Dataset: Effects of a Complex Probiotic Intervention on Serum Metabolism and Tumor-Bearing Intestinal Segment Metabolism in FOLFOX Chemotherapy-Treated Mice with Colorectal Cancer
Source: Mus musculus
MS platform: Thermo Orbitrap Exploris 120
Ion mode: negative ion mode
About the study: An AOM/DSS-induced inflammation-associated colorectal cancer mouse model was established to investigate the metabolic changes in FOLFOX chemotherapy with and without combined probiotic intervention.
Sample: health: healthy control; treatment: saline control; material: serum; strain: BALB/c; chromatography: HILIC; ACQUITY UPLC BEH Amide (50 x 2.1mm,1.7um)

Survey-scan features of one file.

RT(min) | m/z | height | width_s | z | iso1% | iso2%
0.07 | 708.334 | 2.3e4 | 4 | - | - | -
0.11 | 451.818 | 2.1e4 | 7 | - | - | -
0.13 | 294.897 | 2.3e4 | 5 | - | - | -
0.14 | 294.970 | 2.2e4 | 6 | - | - | -
0.14 | 109.040 | 2.0e4 | 8 | - | - | -
0.14 | 309.279 | 1.9e4 | 6 | - | - | -
0.15 | 435.844 | 2.5e4 | 7 | - | - | -
0.18 | 238.993 | 2.3e4 | 8 | - | - | -
0.19 | 248.972 | 2.1e5 | 2 | - | - | -
0.22 | 368.974 | 1.7e6 | 3 | - | - | -
0.22 | 365.032 | 1.4e6 | 2 | - | - | -
0.22 | 73.029 | 1.2e6 | 4 | - | - | -
0.23 | 253.049 | 1.8e6 | 3 | - | - | -
0.23 | 245.011 | 1.6e6 | 3 | - | - | -
0.23 | 367.047 | 1.5e6 | 4 | - | - | -
0.23 | 107.050 | 1.4e6 | 3 | - | - | -
0.23 | 351.017 | 8.5e5 | 4 | - | - | -
0.24 | 507.313 | 1.3e6 | 3 | - | - | -
0.24 | 253.017 | 1.0e6 | 4 | - | - | -
0.24 | 183.004 | 5.3e5 | 3 | - | - | -
0.25 | 294.004 | 1.7e6 | 3 | - | - | -
0.25 | 240.032 | 1.6e6 | 3 | - | - | -
0.26 | 206.996 | 1.5e6 | 3 | - | - | -
0.26 | 1040.799 | 1.5e6 | 3 | - | - | -
0.26 | 241.056 | 1.4e6 | 2 | - | - | -
0.26 | 724.521 | 1.4e6 | 4 | - | - | -
0.26 | 261.006 | 1.0e6 | 4 | - | - | -
0.27 | 308.136 | 1.4e6 | 3 | - | - | -
0.27 | 373.044 | 8.9e5 | 3 | - | - | -
0.34 | 377.209 | 1.2e6 | 3 | - | - | -
0.35 | 1112.824 | 1.4e6 | 3 | - | - | -
0.35 | 1085.792 | 1.4e6 | 3 | - | - | -
0.35 | 780.587 | 1.1e6 | 3 | - | - | -
0.36 | 441.157 | 1.7e6 | 5 | - | - | -
0.36 | 399.219 | 1.5e6 | 4 | - | - | -
0.37 | 204.980 | 1.3e6 | 4 | - | - | -
0.37 | 307.254 | 1.3e6 | 4 | - | - | -
0.37 | 601.456 | 1.3e6 | 4 | - | - | -
0.37 | 70.312 | 9.8e5 | 5 | - | - | -
0.38 | 669.427 | 1.8e6 | 3 | - | - | -
0.38 | 268.235 | 1.8e6 | 4 | - | - | -
0.38 | 597.427 | 1.4e6 | 3 | - | - | -
0.39 | 465.303 | 1.5e6 | 5 | - | - | -
0.41 | 148.040 | 1.6e6 | 2 | - | - | -
0.41 | 127.998 | 1.4e6 | 2 | - | - | -
0.42 | 116.928 | 1.6e6 | 13 | - | - | -
0.42 | 333.206 | 1.0e6 | 3 | - | - | -
0.42 | 147.029 | 5.9e5 | 3 | - | - | -
0.43 | 449.290 | 1.6e6 | 5 | - | - | -
0.43 | 211.133 | 1.3e6 | 3 | - | - | -
0.43 | 309.205 | 1.0e6 | 3 | - | - | -
0.43 | 445.188 | 8.7e5 | 3 | - | - | -
0.43 | 283.227 | 7.8e5 | 3 | - | - | -
0.43 | 579.438 | 7.7e5 | 3 | - | - | -
0.43 | 527.408 | 4.3e5 | 7 | - | - | -
0.44 | 499.377 | 1.6e6 | 4 | 1 | 31 | -
0.44 | 315.195 | 1.4e6 | 3 | - | - | -
0.44 | 263.164 | 1.4e6 | 3 | - | - | -
0.44 | 167.107 | 1.4e6 | 3 | - | - | -
0.44 | 211.058 | 1.1e6 | 3 | - | - | -
0.44 | 620.451 | 7.5e5 | 3 | - | - | -
0.44 | 257.211 | 6.3e5 | 3 | - | - | -
0.44 | 767.528 | 5.8e5 | 3 | - | - | -
0.45 | 183.102 | 1.8e6 | 4 | - | - | -
0.45 | 475.378 | 1.8e6 | 6 | - | - | -
0.45 | 311.221 | 1.5e6 | 8 | - | - | -
0.45 | 445.331 | 1.4e6 | 5 | 1 | 30 | -
0.45 | 267.159 | 1.3e6 | 2 | - | - | -
0.45 | 247.082 | 1.1e6 | 3 | - | - | -
0.45 | 971.658 | 8.5e5 | 2 | - | - | -
0.45 | 172.957 | 5.8e5 | 7 | - | - | -
0.45 | 763.557 | 4.9e5 | 4 | - | - | -
0.45 | 76.970 | 4.8e5 | 7 | - | - | -
0.45 | 530.427 | 4.7e5 | 7 | - | - | -
0.45 | 874.662 | 4.0e5 | 5 | - | - | -
0.46 | 331.190 | 1.7e6 | 3 | - | - | -
0.46 | 872.690 | 8.1e5 | 8 | - | - | -
0.46 | 443.315 | 3.5e5 | 4 | - | - | -
0.47 | 725.554 | 1.4e6 | 3 | 1 | 55 | -
0.47 | 180.841 | 1.2e6 | 4 | - | - | -
0.47 | 178.843 | 1.2e6 | 4 | - | - | -
0.47 | 379.057 | 1.1e6 | 2 | - | - | -
0.47 | 174.055 | 1.1e6 | 3 | - | - | -
0.47 | 357.154 | 1.1e6 | 4 | - | - | -
0.47 | 419.315 | 9.1e5 | 5 | 1 | 34 | -
0.47 | 284.960 | 8.5e5 | 3 | - | - | -
0.47 | 286.958 | 8.0e5 | 4 | - | - | -
0.47 | 196.800 | 5.7e5 | 3 | - | - | -
0.47 | 868.522 | 4.3e5 | 4 | - | - | -
0.47 | 583.316 | 4.1e5 | 3 | - | - | -
0.47 | 78.915 | 4.0e5 | 3 | - | - | -
0.47 | 784.483 | 4.0e5 | 4 | - | - | -
0.47 | 242.048 | 3.8e5 | 3 | - | - | -
0.47 | 165.894 | 3.2e5 | 5 | - | - | -
0.47 | 884.478 | 3.0e5 | 5 | - | - | -
0.47 | 169.849 | 2.8e5 | 5 | - | - | -
0.48 | 129.091 | 1.7e6 | 3 | - | - | -
0.48 | 184.822 | 1.7e6 | 3 | - | - | -
0.48 | 273.974 | 1.6e6 | 5 | - | - | -
0.48 | 160.842 | 1.6e6 | 3 | - | - | -
0.48 | 864.508 | 1.6e6 | 4 | 1 | 43 | 108
0.48 | 180.826 | 1.5e6 | 3 | - | - | -
0.48 | 836.477 | 1.3e6 | 4 | 1 | 45 | 107
0.48 | 529.424 | 1.2e6 | 7 | - | - | -
0.48 | 987.640 | 1.1e6 | 4 | 1 | 64 | 39
0.48 | 198.798 | 9.5e5 | 3 | - | - | -
0.48 | 551.303 | 9.3e5 | 3 | - | - | -
0.48 | 449.149 | 8.8e5 | 5 | - | - | -
0.48 | 162.840 | 8.6e5 | 3 | - | - | -
0.48 | 711.538 | 8.4e5 | 3 | - | - | -
0.48 | 959.609 | 8.2e5 | 4 | 1 | 58 | -
0.48 | 158.844 | 8.2e5 | 3 | - | - | -
0.48 | 697.523 | 7.5e5 | 3 | - | - | -
0.48 | 888.508 | 7.0e5 | 6 | 1 | 47 | -
0.48 | 224.032 | 6.9e5 | 3 | - | - | -
0.48 | 840.493 | 6.9e5 | 4 | - | - | -
0.48 | 142.917 | 6.8e5 | 4 | - | - | -
0.48 | 233.931 | 6.8e5 | 3 | - | - | -
0.48 | 284.053 | 6.7e5 | 4 | - | - | -
0.48 | 140.919 | 6.7e5 | 3 | - | - | -
0.48 | 141.091 | 6.3e5 | 6 | - | - | -
0.48 | 303.958 | 5.8e5 | 3 | - | - | -
0.48 | 200.796 | 5.8e5 | 3 | - | - | -
0.48 | 709.523 | 5.7e5 | 3 | - | - | -
0.48 | 153.019 | 5.5e5 | 3 | - | - | -
0.48 | 862.479 | 5.2e5 | 5 | 1 | 44 | -
0.48 | 240.006 | 4.3e5 | 4 | - | - | -
0.48 | 241.966 | 4.2e5 | 3 | - | - | -
0.48 | 235.929 | 3.9e5 | 3 | - | - | -
0.48 | 904.615 | 3.5e5 | 3 | - | - | -
0.48 | 983.608 | 3.2e5 | 5 | - | - | -
0.48 | 375.603 | 3.1e5 | 3 | - | - | -
0.48 | 224.762 | 2.4e5 | 5 | - | - | -
0.48 | 529.288 | 2.1e5 | 3 | - | - | -
0.49 | 271.976 | 1.6e6 | 5 | - | - | -
0.49 | 443.142 | 9.4e5 | 3 | - | - | -
0.49 | 890.508 | 8.0e5 | 5 | 1 | 37 | -
0.49 | 451.378 | 5.9e5 | 9 | - | - | -
0.49 | 197.042 | 5.2e5 | 4 | - | - | -
0.49 | 140.986 | 5.1e5 | 7 | - | - | -
0.49 | 961.622 | 5.0e5 | 4 | 1 | 59 | -
0.49 | 860.478 | 4.9e5 | 4 | - | - | -
0.49 | 900.632 | 3.8e5 | 4 | 1 | 61 | -
0.49 | 886.478 | 3.6e5 | 7 | - | - | -
0.49 | 163.896 | 3.0e5 | 4 | - | - | -
0.49 | 222.764 | 3.0e5 | 5 | - | - | -
0.49 | 403.187 | 2.5e5 | 3 | - | - | -
0.49 | 376.066 | 1.8e5 | 3 | - | - | -
0.49 | 237.112 | 1.7e5 | 7 | - | - | -
0.51 | 256.966 | 1.3e6 | 4 | - | - | -
0.51 | 258.963 | 1.3e6 | 5 | - | - | -
0.51 | 363.216 | 8.6e5 | 3 | - | - | -
0.51 | 125.035 | 6.6e5 | 3 | - | - | -
0.51 | 393.300 | 4.5e5 | 4 | - | - | -
0.51 | 555.283 | 2.8e5 | 3 | - | - | -
0.51 | 431.315 | 2.5e5 | 5 | - | - | -
0.52 | 871.688 | 1.3e6 | 8 | - | - | -
0.52 | 207.050 | 7.5e5 | 6 | - | - | -
0.52 | 474.365 | 5.8e5 | 13 | - | - | -
0.52 | 496.272 | 5.1e5 | 5 | 1 | 39 | -
0.52 | 789.610 | 3.9e5 | 7 | - | - | -
0.52 | 582.381 | 2.8e5 | 7 | - | - | -
0.52 | 759.564 | 2.4e5 | 3 | - | - | -
0.52 | 339.198 | 1.8e5 | 5 | - | - | -
0.53 | 168.102 | 7.6e5 | 3 | - | - | -
0.53 | 189.003 | 7.2e5 | 3 | - | - | -
0.53 | 573.450 | 6.4e5 | 8 | - | - | -
0.53 | 820.555 | 6.4e5 | 7 | - | - | -
0.53 | 314.240 | 6.2e5 | 5 | - | - | -
0.53 | 901.541 | 5.1e5 | 8 | - | - | -
0.53 | 249.112 | 3.2e5 | 5 | - | - | -
0.54 | 164.035 | 1.3e6 | 4 | - | - | -
0.54 | 217.002 | 9.8e5 | 9 | - | - | -
0.54 | 156.990 | 7.7e5 | 9 | - | - | -
0.54 | 295.154 | 6.7e5 | 5 | - | - | -
0.54 | 531.299 | 5.1e5 | 4 | - | - | -
0.54 | 271.100 | 3.9e5 | 3 | - | - | -
0.54 | 233.154 | 3.0e5 | 7 | - | - | -
0.54 | 914.507 | 2.6e5 | 5 | - | - | -
0.55 | 882.657 | 1.7e6 | 3 | - | - | -
0.55 | 151.051 | 1.2e6 | 3 | - | - | -
0.55 | 147.029 | 1.0e6 | 5 | - | - | -
0.55 | 255.046 | 4.9e5 | 3 | - | - | -
0.55 | 914.585 | 4.8e5 | 3 | - | - | -
0.55 | 974.600 | 4.4e5 | 4 | - | - | -
0.55 | 912.508 | 4.3e5 | 3 | - | - | -
0.55 | 367.211 | 4.0e5 | 3 | - | - | -
0.55 | 227.128 | 3.6e5 | 9 | - | - | -
0.55 | 423.346 | 3.5e5 | 9 | - | - | -
0.55 | 437.362 | 2.6e5 | 5 | - | - | -
0.55 | 232.974 | 1.8e5 | 7 | - | - | -
0.56 | 944.606 | 1.1e6 | 3 | 1 | 49 | -
0.56 | 431.190 | 7.2e5 | 4 | - | - | -
0.56 | 255.087 | 5.9e5 | 3 | - | - | -
0.56 | 180.033 | 5.6e5 | 5 | - | - | -
0.56 | 365.180 | 5.0e5 | 4 | - | - | -
0.56 | 249.077 | 4.4e5 | 5 | - | - | -
0.56 | 209.081 | 4.2e5 | 3 | - | - | -
0.56 | 349.201 | 3.3e5 | 4 | - | - | -
0.56 | 308.097 | 2.8e5 | 5 | - | - | -
